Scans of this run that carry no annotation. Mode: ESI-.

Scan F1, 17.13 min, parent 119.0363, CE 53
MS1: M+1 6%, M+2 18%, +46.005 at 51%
59.014   1.000 | 91.990   0.553 | 103.244   0.295 | 54.556   0.267 | 106.460   0.262 | 53.487   0.246

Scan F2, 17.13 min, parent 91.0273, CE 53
59.985   1.000 | 86.507   0.934 | 62.517   0.845 | 56.372   0.843 | 69.422   0.792 | 55.926   0.768 | 51.550   0.758 | 57.124   0.729

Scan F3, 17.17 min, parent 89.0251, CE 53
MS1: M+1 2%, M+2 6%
89.025   1.000 | 71.014   0.037 | 65.141   0.017 | 50.860   0.011

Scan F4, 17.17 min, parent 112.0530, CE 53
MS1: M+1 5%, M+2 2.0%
112.053   1.000 | 91.992   0.065 | 67.111   0.036 | 83.344   0.032 | 61.799   0.028

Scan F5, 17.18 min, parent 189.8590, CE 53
61.988   1.000 | 143.867   0.576 | 161.877   0.379 | 91.990   0.061 | 136.949   0.056 | 189.859   0.051

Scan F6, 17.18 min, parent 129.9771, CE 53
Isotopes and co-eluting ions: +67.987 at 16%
61.988   1.000

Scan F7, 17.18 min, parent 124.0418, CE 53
124.042   1.000 | 91.990   0.687 | 110.099   0.535 | 77.906   0.425 | 119.142   0.422

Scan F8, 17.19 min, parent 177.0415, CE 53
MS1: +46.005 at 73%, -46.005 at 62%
96.075   1.000 | 101.999   0.952 | 55.121   0.710 | 51.483   0.632

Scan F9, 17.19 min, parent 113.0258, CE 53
68.996   1.000

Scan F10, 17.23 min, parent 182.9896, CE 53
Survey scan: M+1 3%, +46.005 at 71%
68.996   1.000 | 112.987   0.255

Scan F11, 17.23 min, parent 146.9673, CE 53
61.988   1.000

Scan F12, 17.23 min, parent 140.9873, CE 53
91.992   1.000 | 80.484   0.246 | 102.950   0.233

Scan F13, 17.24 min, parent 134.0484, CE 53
134.048   1.000 | 107.038   0.463 | 92.026   0.230 | 64.050   0.172

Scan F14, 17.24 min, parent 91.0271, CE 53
82.947   1.000 | 85.861   0.912 | 59.577   0.836 | 51.801   0.797 | 56.384   0.766

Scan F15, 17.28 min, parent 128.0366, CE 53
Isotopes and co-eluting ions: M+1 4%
128.037   1.000 | 91.992   0.092 | 92.351   0.081 | 103.163   0.079 | 94.840   0.071

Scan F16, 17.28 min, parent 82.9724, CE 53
52.360   1.000 | 59.354   0.918 | 67.831   0.905 | 63.383   0.867

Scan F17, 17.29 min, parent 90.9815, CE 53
81.211   1.000 | 50.824   0.943

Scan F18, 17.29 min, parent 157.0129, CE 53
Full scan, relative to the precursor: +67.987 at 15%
89.025   1.000 | 145.836   0.558 | 102.031   0.520 | 135.606   0.478 | 122.304   0.471 | 51.631   0.469 | 54.329   0.371

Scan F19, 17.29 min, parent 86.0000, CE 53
86.000   1.000 | 65.942   0.230 | 65.740   0.186

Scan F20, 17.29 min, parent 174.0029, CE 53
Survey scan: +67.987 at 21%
61.988   1.000 | 103.964   0.092 | 63.987   0.085 | 53.049   0.072

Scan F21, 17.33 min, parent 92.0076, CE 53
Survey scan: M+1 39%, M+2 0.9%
83.565   1.000 | 87.266   0.966 | 51.112   0.878 | 78.926   0.876 | 82.507   0.869 | 62.371   0.864

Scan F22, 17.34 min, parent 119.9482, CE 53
61.988   1.000 | 100.856   0.090 | 57.555   0.078 | 92.546   0.076 | 66.450   0.074 | 57.276   0.061

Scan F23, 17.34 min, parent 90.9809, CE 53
70.874   1.000 | 67.435   0.973 | 58.312   0.878

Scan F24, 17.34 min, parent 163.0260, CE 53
61.988   1.000 | 105.356   0.380 | 85.273   0.374 | 89.919   0.321

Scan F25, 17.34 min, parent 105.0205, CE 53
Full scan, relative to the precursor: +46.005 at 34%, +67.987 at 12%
59.014   1.000 | 105.021   0.100 | 97.783   0.070 | 97.417   0.069 | 82.051   0.060 | 82.623   0.054 | 51.315   0.052

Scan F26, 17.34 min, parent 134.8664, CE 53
92.026   1.000 | 134.867   0.780 | 65.015   0.435 | 89.025   0.273 | 66.010   0.183 | 91.988   0.107

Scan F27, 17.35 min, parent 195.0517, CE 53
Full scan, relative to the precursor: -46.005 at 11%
169.807   1.000 | 162.573   0.987 | 184.659   0.979 | 52.644   0.761 | 51.935   0.668

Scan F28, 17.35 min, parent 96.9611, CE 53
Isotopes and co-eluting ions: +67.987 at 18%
96.961   1.000 | 78.959   0.431 | 79.958   0.396 | 91.991   0.054

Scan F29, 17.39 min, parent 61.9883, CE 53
61.988   1.000

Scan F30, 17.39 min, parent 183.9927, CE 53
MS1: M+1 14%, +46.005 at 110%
68.996   1.000 | 69.999   0.496 | 113.990   0.226 | 57.975   0.076 | 111.036   0.071

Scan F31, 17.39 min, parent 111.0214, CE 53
111.021   1.000 | 78.959   0.761 | 91.992   0.331 | 58.977   0.313 | 54.075   0.296

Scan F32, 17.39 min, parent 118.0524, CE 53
74.025   1.000 | 91.991   0.696 | 105.730   0.605 | 82.435   0.566 | 89.250   0.565 | 77.297   0.523 | 86.455   0.487 | 86.515   0.478 | 60.234   0.447 | 53.514   0.405

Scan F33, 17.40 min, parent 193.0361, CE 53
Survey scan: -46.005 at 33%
60.172   1.000 | 138.720   0.974 | 104.363   0.901 | 95.688   0.869 | 78.644   0.789 | 63.091   0.715

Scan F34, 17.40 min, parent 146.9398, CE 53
61.988   1.000

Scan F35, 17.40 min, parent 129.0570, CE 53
84.943   1.000 | 118.446   0.182 | 116.163   0.167 | 69.898   0.161 | 64.938   0.147 | 59.640   0.137 | 57.607   0.136 | 69.626   0.131 | 56.208   0.129 | 57.224   0.128

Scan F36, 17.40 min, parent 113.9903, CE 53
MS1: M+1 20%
68.996   1.000 | 69.999   0.912 | 81.115   0.832 | 56.994   0.680

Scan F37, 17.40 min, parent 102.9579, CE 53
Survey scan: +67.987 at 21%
60.245   1.000 | 60.359   0.969 | 62.651   0.952 | 62.898   0.904

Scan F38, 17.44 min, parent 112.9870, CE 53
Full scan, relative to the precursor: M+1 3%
68.996   1.000

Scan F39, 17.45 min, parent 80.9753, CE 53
55.997   1.000 | 72.360   0.821 | 64.055   0.791

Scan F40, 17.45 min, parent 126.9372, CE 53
82.947   1.000 | 91.989   0.153 | 91.994   0.098 | 72.963   0.094 | 111.113   0.078

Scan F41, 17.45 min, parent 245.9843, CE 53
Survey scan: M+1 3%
61.988   1.000

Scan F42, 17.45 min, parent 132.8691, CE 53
132.869   1.000 | 68.996   0.587 | 115.005   0.542 | 71.014   0.494 | 88.864   0.121

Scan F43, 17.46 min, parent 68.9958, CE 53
69.010   1.000 | 69.364   0.537

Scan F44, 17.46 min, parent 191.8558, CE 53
61.988   1.000 | 145.863   0.408 | 163.874   0.333 | 91.993   0.217 | 156.810   0.141

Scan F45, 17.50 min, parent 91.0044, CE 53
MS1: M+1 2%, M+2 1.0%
58.751   1.000

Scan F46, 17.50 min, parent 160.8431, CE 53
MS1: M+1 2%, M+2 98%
160.843   1.000 | 73.030   0.087 | 71.014   0.056 | 59.014   0.048 | 78.993   0.034 | 59.000   0.031

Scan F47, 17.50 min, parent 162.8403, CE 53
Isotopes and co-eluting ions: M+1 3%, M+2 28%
162.840   1.000 | 61.988   0.121 | 72.103   0.051 | 129.839   0.041 | 117.839   0.041

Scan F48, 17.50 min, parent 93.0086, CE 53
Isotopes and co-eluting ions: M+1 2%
88.121   1.000 | 82.629   0.972 | 54.157   0.674 | 53.061   0.667

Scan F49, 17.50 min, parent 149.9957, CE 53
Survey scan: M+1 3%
108.911   1.000 | 149.996   0.948 | 79.022   0.858 | 106.006   0.797

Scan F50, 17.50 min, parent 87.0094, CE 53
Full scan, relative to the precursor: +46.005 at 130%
87.009   1.000 | 76.696   0.250 | 69.359   0.232 | 55.145   0.201

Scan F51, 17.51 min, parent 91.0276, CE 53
70.002   1.000 | 74.384   0.969 | 73.326   0.939 | 86.759   0.930 | 86.515   0.917 | 80.880   0.904 | 58.636   0.867 | 54.211   0.805 | 59.471   0.731 | 66.644   0.703

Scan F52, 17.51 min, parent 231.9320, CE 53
99.927   1.000 | 61.988   0.779 | 161.880   0.316 | 165.147   0.309 | 57.899   0.253

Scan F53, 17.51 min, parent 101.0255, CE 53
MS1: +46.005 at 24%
79.384   1.000 | 67.603   0.848 | 59.497   0.819 | 54.538   0.771 | 55.949   0.742 | 59.393   0.733 | 64.400   0.729 | 54.384   0.711

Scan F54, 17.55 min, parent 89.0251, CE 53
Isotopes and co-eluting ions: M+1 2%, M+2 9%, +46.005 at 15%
89.025   1.000 | 71.014   0.019 | 81.786   0.016 | 59.845   0.016 | 54.274   0.014

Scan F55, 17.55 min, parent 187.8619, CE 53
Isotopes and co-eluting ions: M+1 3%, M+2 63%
61.988   1.000 | 141.869   0.651 | 159.880   0.388 | 187.862   0.055

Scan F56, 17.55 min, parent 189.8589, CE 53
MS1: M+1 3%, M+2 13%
61.988   1.000 | 143.867   0.562 | 161.877   0.384

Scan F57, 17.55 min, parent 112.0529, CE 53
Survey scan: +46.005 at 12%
112.053   1.000 | 91.992   0.062 | 86.724   0.052 | 79.979   0.046

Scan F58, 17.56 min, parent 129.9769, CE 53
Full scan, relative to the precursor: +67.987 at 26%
61.988   1.000 | 91.992   0.066 | 88.041   0.042

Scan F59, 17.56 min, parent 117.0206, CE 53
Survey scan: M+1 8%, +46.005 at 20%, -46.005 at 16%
59.014   1.000 | 64.280   0.201 | 80.756   0.174 | 56.213   0.171 | 80.738   0.155 | 56.040   0.154 | 54.813   0.146

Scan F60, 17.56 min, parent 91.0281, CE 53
75.996   1.000 | 87.947   0.963 | 71.081   0.878 | 73.907   0.830 | 56.947   0.822 | 50.061   0.804 | 65.019   0.795

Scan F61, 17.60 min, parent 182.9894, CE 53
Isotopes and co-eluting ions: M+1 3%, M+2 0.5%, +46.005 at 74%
68.996   1.000 | 112.987   0.240

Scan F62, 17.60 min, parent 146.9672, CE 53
61.988   1.000

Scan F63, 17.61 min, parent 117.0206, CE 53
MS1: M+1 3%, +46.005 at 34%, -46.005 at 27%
73.030   1.000 | 117.021   0.201 | 99.927   0.164

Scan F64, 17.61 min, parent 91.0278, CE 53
53.702   1.000 | 83.919   0.798 | 57.292   0.730

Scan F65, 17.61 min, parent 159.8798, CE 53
61.988   1.000 | 141.870   0.508 | 159.880   0.246 | 102.139   0.176 | 59.941   0.126

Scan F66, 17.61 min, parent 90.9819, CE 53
73.053   1.000

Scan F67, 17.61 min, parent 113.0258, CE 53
68.996   1.000

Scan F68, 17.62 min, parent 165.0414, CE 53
96.961   1.000 | 78.959   0.761 | 91.990   0.693 | 160.183   0.573 | 86.041   0.518 | 144.966   0.516 | 70.919   0.423

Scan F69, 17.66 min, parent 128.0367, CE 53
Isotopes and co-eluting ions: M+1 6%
128.037   1.000 | 91.993   0.171 | 70.012   0.104 | 64.058   0.100

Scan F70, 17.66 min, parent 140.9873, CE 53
91.990   1.000 | 135.306   0.634 | 74.259   0.554 | 87.271   0.514 | 58.100   0.501

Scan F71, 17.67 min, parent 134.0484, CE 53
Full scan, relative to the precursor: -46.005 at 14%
134.049   1.000 | 107.037   0.378 | 91.992   0.171 | 50.986   0.145

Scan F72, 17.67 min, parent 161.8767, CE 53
161.877   1.000 | 91.993   0.590 | 143.867   0.586 | 139.164   0.478

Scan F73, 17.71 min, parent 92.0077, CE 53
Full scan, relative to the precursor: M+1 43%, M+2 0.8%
56.700   1.000 | 74.013   0.815 | 51.168   0.812

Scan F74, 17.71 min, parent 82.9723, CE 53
57.921   1.000 | 60.082   0.901 | 56.069   0.848

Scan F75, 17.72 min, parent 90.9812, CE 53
83.148   1.000 | 62.690   0.742

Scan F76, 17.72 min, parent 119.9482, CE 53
61.988   1.000 | 91.990   0.074 | 67.934   0.063 | 83.017   0.061 | 84.957   0.055

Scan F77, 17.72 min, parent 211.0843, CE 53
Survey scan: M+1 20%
91.992   1.000 | 68.996   1.000 | 102.889   0.971 | 93.047   0.926

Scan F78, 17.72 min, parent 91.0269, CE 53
82.183   1.000 | 54.706   0.997 | 72.838   0.909 | 61.820   0.850

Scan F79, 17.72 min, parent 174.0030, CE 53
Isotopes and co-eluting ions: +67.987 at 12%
61.988   1.000 | 91.991   0.101 | 56.366   0.084 | 63.385   0.083 | 83.419   0.079 | 54.292   0.078 | 64.768   0.077 | 154.905   0.075 | 78.679   0.071 | 50.100   0.065

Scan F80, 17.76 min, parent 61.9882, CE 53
61.988   1.000

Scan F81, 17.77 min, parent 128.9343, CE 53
84.944   1.000 | 91.989   0.205 | 53.916   0.165 | 107.495   0.162 | 110.567   0.151 | 53.537   0.132

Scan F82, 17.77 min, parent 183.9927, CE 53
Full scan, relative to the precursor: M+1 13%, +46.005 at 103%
68.996   1.000 | 69.999   0.625 | 113.990   0.213 | 112.987   0.154 | 57.976   0.108 | 72.033   0.071 | 59.940   0.068 | 53.971   0.057

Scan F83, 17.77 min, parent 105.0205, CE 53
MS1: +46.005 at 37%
59.014   1.000 | 91.993   0.135 | 105.020   0.134 | 58.045   0.091 | 54.023   0.089

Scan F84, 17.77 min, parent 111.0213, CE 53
78.959   1.000 | 111.021   0.616 | 67.771   0.486 | 64.480   0.442 | 50.617   0.401 | 57.103   0.380 | 60.321   0.371

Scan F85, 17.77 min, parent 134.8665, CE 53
134.867   1.000 | 92.026   0.975 | 89.025   0.512 | 65.014   0.267 | 66.010   0.245

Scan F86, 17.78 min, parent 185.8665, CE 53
61.988   1.000 | 157.885   0.433 | 139.874   0.413 | 73.966   0.182 | 57.976   0.181

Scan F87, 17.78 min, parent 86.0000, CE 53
86.000   1.000 | 51.251   0.222 | 58.185   0.220 | 61.126   0.217 | 67.418   0.208

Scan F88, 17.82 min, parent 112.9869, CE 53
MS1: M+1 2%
68.996   1.000

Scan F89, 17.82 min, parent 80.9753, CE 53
62.953   1.000 | 59.586   0.951 | 66.036   0.814 | 57.369   0.757

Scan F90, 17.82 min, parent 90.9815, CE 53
56.607   1.000 | 54.443   0.794 | 81.402   0.788 | 55.675   0.754 | 64.595   0.745 | 53.513   0.702

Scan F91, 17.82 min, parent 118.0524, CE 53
74.025   1.000 | 102.014   0.436 | 59.247   0.402

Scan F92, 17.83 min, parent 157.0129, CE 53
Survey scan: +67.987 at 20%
89.025   1.000 | 153.967   0.293 | 133.000   0.276 | 65.065   0.243

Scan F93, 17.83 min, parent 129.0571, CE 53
84.944   1.000 | 91.990   0.233 | 107.326   0.168 | 71.437   0.151 | 99.307   0.144 | 51.801   0.125

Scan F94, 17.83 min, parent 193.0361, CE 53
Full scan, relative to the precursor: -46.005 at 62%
91.990   1.000 | 106.339   0.719 | 79.992   0.710 | 103.269   0.658 | 78.447   0.636 | 85.772   0.629 | 67.169   0.613 | 62.722   0.556 | 68.139   0.542

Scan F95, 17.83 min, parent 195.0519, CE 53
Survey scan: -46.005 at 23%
59.014   1.000 | 91.992   0.555 | 155.024   0.467 | 124.929   0.404 | 144.923   0.398 | 85.923   0.354

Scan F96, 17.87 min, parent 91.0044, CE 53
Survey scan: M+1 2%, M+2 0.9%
67.166   1.000 | 65.172   0.972

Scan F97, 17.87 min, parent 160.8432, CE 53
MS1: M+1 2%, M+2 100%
160.843   1.000 | 73.030   0.089 | 91.992   0.080 | 59.014   0.070 | 71.014   0.063 | 158.059   0.031 | 84.040   0.031

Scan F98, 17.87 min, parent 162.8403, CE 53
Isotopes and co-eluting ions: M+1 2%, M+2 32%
162.840   1.000 | 61.988   0.085 | 91.990   0.043 | 91.995   0.024

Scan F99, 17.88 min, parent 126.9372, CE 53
82.946   1.000 | 91.989   0.125 | 91.994   0.110

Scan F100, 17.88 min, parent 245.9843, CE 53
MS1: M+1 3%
61.988   1.000

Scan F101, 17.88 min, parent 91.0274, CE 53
75.431   1.000 | 62.461   0.887 | 65.743   0.868 | 59.402   0.825 | 71.139   0.825

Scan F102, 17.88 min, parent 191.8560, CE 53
61.988   1.000 | 163.874   0.391 | 145.863   0.347 | 91.993   0.122 | 87.925   0.099 | 161.879   0.091

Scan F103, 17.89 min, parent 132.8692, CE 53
132.870   1.000 | 68.996   0.672 | 71.014   0.366 | 115.005   0.354 | 72.993   0.120

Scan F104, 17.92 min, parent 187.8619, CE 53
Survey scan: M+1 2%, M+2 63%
61.988   1.000 | 141.869   0.597 | 159.880   0.395 | 187.863   0.053

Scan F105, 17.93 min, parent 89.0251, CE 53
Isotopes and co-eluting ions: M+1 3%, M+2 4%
89.025   1.000 | 71.014   0.035 | 87.009   0.021 | 72.536   0.017 | 80.836   0.016 | 51.501   0.016 | 53.164   0.015

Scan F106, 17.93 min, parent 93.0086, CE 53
74.010   1.000 | 85.131   0.900 | 77.549   0.780 | 85.961   0.776 | 54.413   0.656 | 50.769   0.638 | 52.578   0.623 | 52.672   0.622

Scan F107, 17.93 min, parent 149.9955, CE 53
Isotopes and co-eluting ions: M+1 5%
91.992   1.000 | 69.327   0.778 | 96.282   0.678 | 62.855   0.675 | 128.871   0.661 | 54.906   0.619

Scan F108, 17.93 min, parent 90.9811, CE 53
54.091   1.000 | 76.579   0.902 | 60.249   0.789 | 55.778   0.726 | 51.727   0.716

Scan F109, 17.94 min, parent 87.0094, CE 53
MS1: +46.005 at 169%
87.009   1.000 | 59.413   0.252 | 57.746   0.251 | 62.677   0.239 | 63.165   0.234

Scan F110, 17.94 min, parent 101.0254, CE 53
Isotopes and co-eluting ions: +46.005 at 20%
56.113   1.000 | 58.566   0.943 | 60.537   0.895

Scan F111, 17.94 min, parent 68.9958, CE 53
57.181   1.000 | 65.608   0.913 | 55.418   0.870

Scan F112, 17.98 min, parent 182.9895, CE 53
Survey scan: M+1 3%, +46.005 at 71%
68.996   1.000 | 112.987   0.238

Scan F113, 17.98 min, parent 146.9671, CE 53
61.988   1.000

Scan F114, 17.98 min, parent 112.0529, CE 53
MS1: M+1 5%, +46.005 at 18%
112.053   1.000 | 91.992   0.103 | 59.307   0.064 | 95.526   0.057

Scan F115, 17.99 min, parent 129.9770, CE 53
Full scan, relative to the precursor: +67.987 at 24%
61.988   1.000

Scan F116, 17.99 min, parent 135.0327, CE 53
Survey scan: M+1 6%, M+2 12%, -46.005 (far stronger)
92.026   1.000 | 135.033   0.483 | 65.014   0.448 | 89.025   0.420 | 91.991   0.197 | 66.010   0.169

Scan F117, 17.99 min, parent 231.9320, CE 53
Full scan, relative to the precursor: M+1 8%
61.989   1.000 | 99.927   0.797 | 91.991   0.686 | 87.032   0.384 | 75.098   0.375 | 75.931   0.301

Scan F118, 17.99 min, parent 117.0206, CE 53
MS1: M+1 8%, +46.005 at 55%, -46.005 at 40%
59.014   1.000 | 70.102   0.338 | 78.011   0.316 | 60.090   0.296 | 50.908   0.284

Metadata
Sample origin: Mus musculus
Mass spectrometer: Thermo Q Exactive Orbitrap
Sample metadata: treatment: vehicle (saline); time: 4 h after injection; material: duodenum intestinal content; chromatography: HILIC; Merck SeQuant ZIC-HILIC (150 x 2.1 mm, 5 µm); sample source: Intestinal content; treatment group: Vehicle
Project: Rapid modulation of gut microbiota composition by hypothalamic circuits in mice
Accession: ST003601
